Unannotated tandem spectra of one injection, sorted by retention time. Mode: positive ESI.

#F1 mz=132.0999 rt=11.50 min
data <- data.frame(mz = c(81.0551, 86.0965, 92.9471, 97.0086, 101.0090, 106.0156, 111.0191, 112.0183, 120.0228, 132.0987),
  i = c(9, 100, 12, 9, 9, 16, 54, 22, 13, 97))

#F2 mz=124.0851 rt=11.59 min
data <- data.frame(mz = c(83.0589, 84.8704, 96.0442, 102.9606, 115.9654, 116.9692, 118.9422, 124.0852),
  i = c(2, 2, 2, 1, 3, 1, 1, 100))

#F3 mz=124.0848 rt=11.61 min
data <- data.frame(mz = c(87.0794, 115.9614, 124.0856),
  i = c(1, 3, 100))

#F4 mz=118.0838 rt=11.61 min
data <- data.frame(mz = c(76.9315, 118.0843),
  i = c(10, 100))

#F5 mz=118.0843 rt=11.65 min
data <- data.frame(mz = c(101.0482, 118.0851),
  i = c(8, 100))

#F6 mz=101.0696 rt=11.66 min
data <- data.frame(mz = c(79.9942, 88.9998, 99.0065, 101.0697),
  i = c(4, 2, 3, 100))

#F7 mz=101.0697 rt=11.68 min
data <- data.frame(mz = c(88.0028, 89.0020, 94.9424, 98.0057, 99.0031, 101.0692),
  i = c(3, 11, 5, 20, 2, 100))

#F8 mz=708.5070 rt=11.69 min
data <- data.frame(mz = c(184.0696, 229.0459, 313.2771, 314.2753, 327.0591, 328.0814, 373.1461, 374.4191, 422.2182, 439.2054, 440.2141, 495.2618, 496.2640, 514.7301, 551.3326, 552.3369, 607.3862, 608.3989, 608.4454, 609.3781, 609.4040, 654.3640, 663.4506, 664.4520, 689.8719, 705.4380, 705.5748, 708.5117),
  i = c(8, 7, 9, 9, 11, 5, 5, 7, 5, 27, 6, 50, 20, 7, 36, 8, 39, 13, 5, 7, 7, 6, 49, 10, 5, 5, 6, 100))

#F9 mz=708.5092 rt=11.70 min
data <- data.frame(mz = c(119.0099, 184.0708, 187.0143, 210.8818, 229.0426, 284.8307, 307.1145, 313.2685, 326.2608, 327.0749, 383.1427, 439.2017, 445.7068, 451.7703, 495.2670, 496.2666, 541.0052, 551.3239, 552.3271, 607.3890, 608.3623, 608.3955, 609.3941, 663.4532, 664.4440, 665.4543, 696.8480, 708.5118),
  i = c(6, 15, 6, 6, 8, 10, 7, 16, 6, 9, 14, 29, 6, 7, 41, 15, 9, 32, 20, 22, 6, 15, 6, 50, 25, 10, 6, 100))

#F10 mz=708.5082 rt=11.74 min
data <- data.frame(mz = c(117.0925, 147.1215, 149.1352, 184.0691, 205.0681, 251.0388, 312.8430, 327.0748, 328.0812, 346.7908, 383.1425, 384.1317, 439.1999, 440.2046, 465.9225, 495.2693, 496.2763, 547.3043, 551.3261, 552.3218, 574.7982, 607.3921, 608.3914, 609.3996, 663.4560, 664.4576, 665.4656, 689.5174),
  i = c(10, 8, 11, 13, 9, 11, 9, 35, 11, 10, 15, 15, 31, 23, 14, 41, 19, 8, 63, 19, 9, 34, 31, 25, 100, 64, 16, 9))

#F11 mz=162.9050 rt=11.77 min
data <- data.frame(mz = c(83.0580, 117.9591, 117.9765, 143.9586, 145.9473, 153.0261, 162.9052),
  i = c(9, 10, 7, 4, 6, 7, 100))

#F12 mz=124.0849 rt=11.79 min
data <- data.frame(mz = c(115.9567, 124.0854),
  i = c(1, 100))

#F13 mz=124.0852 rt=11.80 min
data <- data.frame(mz = c(115.9623, 124.0846),
  i = c(2, 100))

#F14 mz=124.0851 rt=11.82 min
data <- data.frame(mz = c(101.9493, 115.9642, 116.9471, 116.9710, 124.0849),
  i = c(2, 7, 2, 3, 100))

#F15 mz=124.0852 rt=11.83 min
data <- data.frame(mz = c(107.0576, 115.9634, 124.0848),
  i = c(2, 3, 100))

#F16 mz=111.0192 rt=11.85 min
data <- data.frame(mz = c(88.0019, 89.0008, 92.9980, 96.8778, 97.0096, 98.0061, 100.0105, 100.9978, 106.0122, 107.8885, 109.0145),
  i = c(92, 57, 8, 19, 100, 42, 67, 12, 91, 21, 29))

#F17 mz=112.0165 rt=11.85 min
data <- data.frame(mz = c(78.9998, 80.0093, 88.0033, 89.0014, 89.9974, 91.0038, 94.0013, 96.9925, 97.0087, 97.9913, 98.0068, 100.0101, 105.0071, 106.0142, 107.0120, 109.0168, 110.0135),
  i = c(12, 9, 100, 65, 13, 12, 10, 9, 62, 10, 29, 54, 8, 48, 9, 37, 33))

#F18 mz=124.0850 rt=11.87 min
data <- data.frame(mz = c(115.9612, 116.9723, 121.1547, 124.0853),
  i = c(1, 2, 2, 100))

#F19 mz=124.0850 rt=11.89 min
data <- data.frame(mz = c(80.0488, 83.0585, 106.0300, 112.9362, 115.9609, 116.9716, 124.0857),
  i = c(1, 3, 2, 1, 1, 1, 100))

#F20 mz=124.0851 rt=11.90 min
data <- data.frame(mz = c(84.0458, 84.0806, 115.9657, 116.9664, 124.0852),
  i = c(1, 2, 2, 1, 100))

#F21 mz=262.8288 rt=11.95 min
data <- data.frame(mz = c(145.0613, 147.1158, 162.9029, 165.9479, 175.0917, 189.0890, 189.1665, 220.8641, 230.9003, 233.9142, 240.8665, 243.8797, 244.8670, 249.2042, 251.9026, 261.0886, 261.1250),
  i = c(29, 35, 41, 34, 32, 26, 41, 100, 32, 26, 21, 28, 32, 29, 24, 32, 65))

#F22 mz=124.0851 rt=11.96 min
data <- data.frame(mz = c(80.0478, 83.0582, 115.9605, 116.9687, 124.0853),
  i = c(1, 2, 1, 1, 100))

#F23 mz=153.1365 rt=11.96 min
data <- data.frame(mz = c(110.0666, 125.1083, 153.1382),
  i = c(6, 5, 100))

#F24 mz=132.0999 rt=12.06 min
data <- data.frame(mz = c(74.9374, 86.0623, 86.0944, 87.0981, 97.0089, 98.0090, 115.9632, 116.9541, 120.0231, 121.9595, 132.1011),
  i = c(9, 10, 65, 14, 30, 15, 13, 4, 10, 18, 100))

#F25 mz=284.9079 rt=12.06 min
data <- data.frame(mz = c(116.9761, 143.1450, 192.8760, 202.8623, 210.8841, 211.0179, 212.8775, 215.8880, 216.9188, 218.8864, 230.8583, 233.9003, 234.9037, 236.9117, 238.8789, 240.8728, 241.9998, 243.8838, 251.9097, 256.8722, 260.8940, 261.8918, 262.8978, 263.8954, 279.9018, 281.8621, 282.0331, 283.1380),
  i = c(10, 11, 9, 10, 21, 12, 17, 13, 13, 12, 14, 41, 21, 24, 28, 11, 11, 30, 30, 10, 10, 100, 16, 16, 30, 13, 17, 11))

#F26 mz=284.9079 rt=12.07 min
data <- data.frame(mz = c(95.0820, 148.9622, 171.0106, 179.9818, 193.8746, 210.8774, 211.8844, 215.8805, 220.8672, 225.0159, 230.8650, 232.8519, 233.8983, 234.9061, 235.8899, 239.8638, 243.8806, 244.8848, 251.9122, 252.9085, 261.8904, 262.8873, 263.8924, 264.0160, 265.9008, 279.9027, 282.8216, 283.0736),
  i = c(11, 10, 12, 16, 10, 16, 10, 11, 20, 10, 38, 10, 22, 15, 14, 19, 47, 12, 32, 12, 100, 20, 78, 16, 11, 42, 12, 12))

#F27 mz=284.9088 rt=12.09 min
data <- data.frame(mz = c(185.1545, 186.0663, 193.8763, 212.8788, 215.8529, 220.8623, 222.8657, 222.8914, 228.8840, 230.8512, 230.8770, 232.8767, 233.8978, 234.8937, 237.1024, 243.8845, 244.8872, 251.0708, 259.8931, 261.8930, 262.9026, 263.8811, 264.8857, 279.8975, 280.9041, 281.9157, 283.1768, 283.2808),
  i = c(12, 22, 11, 14, 12, 18, 15, 14, 17, 12, 28, 17, 52, 22, 10, 29, 12, 13, 22, 100, 15, 28, 18, 54, 12, 17, 15, 25))

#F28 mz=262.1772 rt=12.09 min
data <- data.frame(mz = c(117.9593, 202.8700, 210.8794, 211.8832, 231.0404, 233.9037, 244.1166, 245.8538, 256.0141, 258.8807, 262.1768),
  i = c(21, 21, 15, 23, 14, 18, 17, 26, 20, 21, 100))

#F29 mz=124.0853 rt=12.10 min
data <- data.frame(mz = c(105.9396, 124.0849),
  i = c(2, 100))

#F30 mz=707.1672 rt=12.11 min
data <- data.frame(mz = c(149.0430, 199.0205, 209.0242, 225.0406, 226.0471, 268.9889, 281.0501, 300.0602, 301.0572, 313.2701, 355.0713, 356.0659, 357.0712, 371.1025, 372.0910, 373.0970, 374.0918, 387.3599, 432.0876, 447.1225, 448.1208, 462.6594, 495.2716, 607.3899, 663.4576, 664.4434, 691.4249, 707.1680),
  i = c(9, 5, 4, 5, 5, 5, 6, 6, 10, 6, 9, 6, 6, 17, 4, 25, 5, 4, 8, 9, 5, 4, 5, 5, 6, 4, 4, 100))

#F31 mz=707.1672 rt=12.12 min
data <- data.frame(mz = c(223.0596, 224.0616, 225.0432, 225.0560, 226.0449, 268.9966, 285.0024, 297.0798, 299.0776, 300.0564, 301.0632, 313.2701, 355.0703, 357.0667, 358.0669, 360.0207, 361.0249, 371.0995, 372.0958, 373.0945, 374.1014, 429.0891, 445.1157, 446.1115, 447.1171, 663.4461, 704.2151, 707.1677),
  i = c(5, 6, 2, 3, 3, 3, 3, 3, 4, 4, 3, 3, 5, 6, 4, 4, 4, 9, 11, 14, 8, 6, 4, 3, 11, 3, 3, 100))

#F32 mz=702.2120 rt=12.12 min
data <- data.frame(mz = c(184.8845, 191.0004, 209.0098, 223.0621, 224.0630, 225.0384, 266.9994, 281.0516, 283.0366, 285.0062, 297.0799, 299.0587, 300.0627, 341.0144, 355.0700, 356.0679, 357.0606, 359.0238, 371.0961, 372.1034, 373.0959, 429.0865, 430.0910, 445.1178, 446.1214, 447.1089, 698.4532, 698.9499),
  i = c(10, 10, 12, 44, 10, 48, 14, 14, 14, 37, 29, 66, 9, 11, 70, 35, 11, 44, 100, 24, 28, 21, 21, 40, 13, 9, 18, 11))

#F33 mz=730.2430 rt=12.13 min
data <- data.frame(mz = c(184.0713, 189.0035, 264.2716, 279.0057, 300.2837, 301.1801, 335.9137, 340.2872, 342.0004, 344.0021, 373.0984, 387.3171, 394.1782, 400.9913, 424.7364, 634.7676, 668.1845, 679.0822, 685.4165, 686.4393, 727.4710, 727.5683, 727.6013, 727.6888, 727.9814, 728.4800, 728.6396, 730.2445),
  i = c(22, 11, 14, 13, 12, 11, 14, 11, 11, 15, 12, 11, 12, 11, 11, 14, 12, 13, 16, 14, 60, 13, 13, 11, 100, 38, 11, 88))

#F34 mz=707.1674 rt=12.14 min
data <- data.frame(mz = c(207.0323, 223.0577, 224.0646, 225.0382, 266.9915, 281.0408, 285.0076, 297.0786, 298.0729, 299.0679, 300.0597, 301.0584, 355.0660, 356.0719, 357.0659, 371.1089, 372.0963, 373.0958, 374.1008, 375.0922, 429.0908, 431.0875, 445.1165, 446.1174, 447.1111, 670.1785, 705.4576, 707.1683),
  i = c(2, 3, 3, 3, 2, 2, 6, 5, 3, 4, 3, 5, 3, 2, 6, 6, 6, 14, 3, 3, 2, 3, 3, 5, 5, 2, 3, 100))

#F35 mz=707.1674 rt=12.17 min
data <- data.frame(mz = c(87.0417, 149.0394, 157.1028, 177.1161, 184.0696, 225.0605, 228.1460, 244.9901, 289.0123, 297.0758, 297.9045, 308.2880, 355.0708, 356.2849, 357.0645, 371.1063, 372.0928, 373.1223, 386.7864, 431.0703, 470.3141, 552.3320, 608.3848, 639.5846, 645.5796, 663.4487, 705.4694, 707.1750),
  i = c(34, 12, 14, 17, 17, 13, 16, 18, 14, 14, 12, 15, 15, 12, 16, 12, 22, 17, 13, 12, 16, 20, 20, 12, 14, 17, 27, 100))

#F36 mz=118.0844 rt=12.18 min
data <- data.frame(mz = c(116.0268, 118.0844),
  i = c(8, 100))

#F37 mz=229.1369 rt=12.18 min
data <- data.frame(mz = c(119.9747, 121.0998, 122.9742, 146.9560, 149.0739, 158.9603, 166.9739, 184.8818, 186.9445, 186.9793, 190.1180, 229.1392),
  i = c(10, 10, 17, 5, 11, 11, 11, 29, 9, 33, 9, 100))

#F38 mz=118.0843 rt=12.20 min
data <- data.frame(mz = c(76.9335, 91.0514, 100.1106, 118.0838),
  i = c(3, 5, 6, 100))

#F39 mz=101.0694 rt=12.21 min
data <- data.frame(mz = c(76.9320, 83.0872, 88.0007, 89.0014, 98.0072, 101.0696),
  i = c(4, 4, 4, 3, 13, 100))

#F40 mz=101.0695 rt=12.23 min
data <- data.frame(mz = c(89.9993, 98.0033, 101.0692),
  i = c(6, 6, 100))

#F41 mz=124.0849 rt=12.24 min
data <- data.frame(mz = c(115.9649, 116.9688, 124.0851),
  i = c(1, 1, 100))

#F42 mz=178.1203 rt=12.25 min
data <- data.frame(mz = c(91.9653, 116.9800, 119.0481, 122.0911, 135.9205, 136.0788, 137.1053, 159.9374, 160.9476, 166.9766, 171.9458, 178.1202),
  i = c(4, 3, 14, 3, 3, 3, 3, 3, 4, 4, 4, 100))

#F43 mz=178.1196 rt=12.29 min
data <- data.frame(mz = c(120.0514, 135.9225, 137.1034, 153.9327, 160.9583, 178.1210),
  i = c(8, 20, 4, 15, 9, 100))

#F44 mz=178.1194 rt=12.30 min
data <- data.frame(mz = c(116.9655, 119.0448, 124.0988, 134.0980, 137.1083, 148.1082, 153.9346, 154.9352, 178.1202),
  i = c(6, 5, 6, 6, 9, 5, 14, 7, 100))

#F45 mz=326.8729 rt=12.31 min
data <- data.frame(mz = c(90.9741, 116.9715, 134.9987, 158.9631, 192.8650, 210.8831, 215.8885, 217.9068, 220.8352, 220.8693, 230.8677, 233.8977, 236.8809, 240.8657, 243.8789, 244.8807, 245.8843, 256.8835, 258.8910, 261.8903, 262.8932, 263.8863, 277.1172, 279.9018, 284.8098, 284.9063, 285.9084, 286.0933),
  i = c(8, 24, 7, 9, 8, 15, 8, 13, 10, 11, 18, 62, 8, 8, 44, 13, 21, 8, 11, 100, 29, 38, 8, 41, 11, 16, 10, 8))

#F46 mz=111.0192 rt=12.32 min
data <- data.frame(mz = c(78.9984, 88.0040, 89.0009, 90.9973, 97.0089, 98.0152, 100.0111, 101.0133, 101.9388, 106.0133),
  i = c(30, 100, 42, 34, 55, 32, 62, 34, 29, 56))

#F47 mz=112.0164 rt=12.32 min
data <- data.frame(mz = c(78.9996, 79.9907, 88.0037, 88.9995, 92.0060, 97.0083, 97.0469, 98.0066, 99.9933, 100.0122, 100.1315, 101.0076, 106.0121, 107.0095, 109.0202, 110.0154),
  i = c(17, 8, 43, 26, 19, 100, 5, 44, 7, 55, 9, 10, 19, 24, 48, 36))

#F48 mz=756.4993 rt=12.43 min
data <- data.frame(mz = c(87.0423, 124.9995, 175.1190, 184.0712, 184.8869, 244.8477, 273.1649, 298.1898, 307.1090, 383.2864, 441.2340, 462.3107, 467.3097, 501.2938, 603.8616, 670.4327, 707.4487, 713.4667, 734.4966, 738.0596, 740.4921, 752.5225, 753.3058, 753.9654, 754.0187, 754.5147, 754.8643, 756.4985),
  i = c(5, 2, 2, 31, 2, 3, 2, 2, 2, 4, 2, 2, 5, 3, 2, 2, 2, 3, 2, 4, 2, 4, 2, 3, 10, 14, 2, 100))

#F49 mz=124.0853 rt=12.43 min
data <- data.frame(mz = c(83.0606, 106.9978, 115.9625, 116.9689, 124.0850),
  i = c(1, 2, 2, 1, 100))

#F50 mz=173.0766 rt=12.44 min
data <- data.frame(mz = c(126.0846, 128.1098, 130.0590, 148.9418, 153.9921, 173.0764),
  i = c(9, 8, 14, 5, 8, 100))

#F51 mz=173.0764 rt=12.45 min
data <- data.frame(mz = c(130.0588, 130.9299, 131.0702, 133.9271, 141.0100, 173.0764),
  i = c(9, 10, 8, 18, 13, 100))

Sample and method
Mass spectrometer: maXis
Run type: blank
Data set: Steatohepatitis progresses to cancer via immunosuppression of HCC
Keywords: HCC, NAFLD, NASH
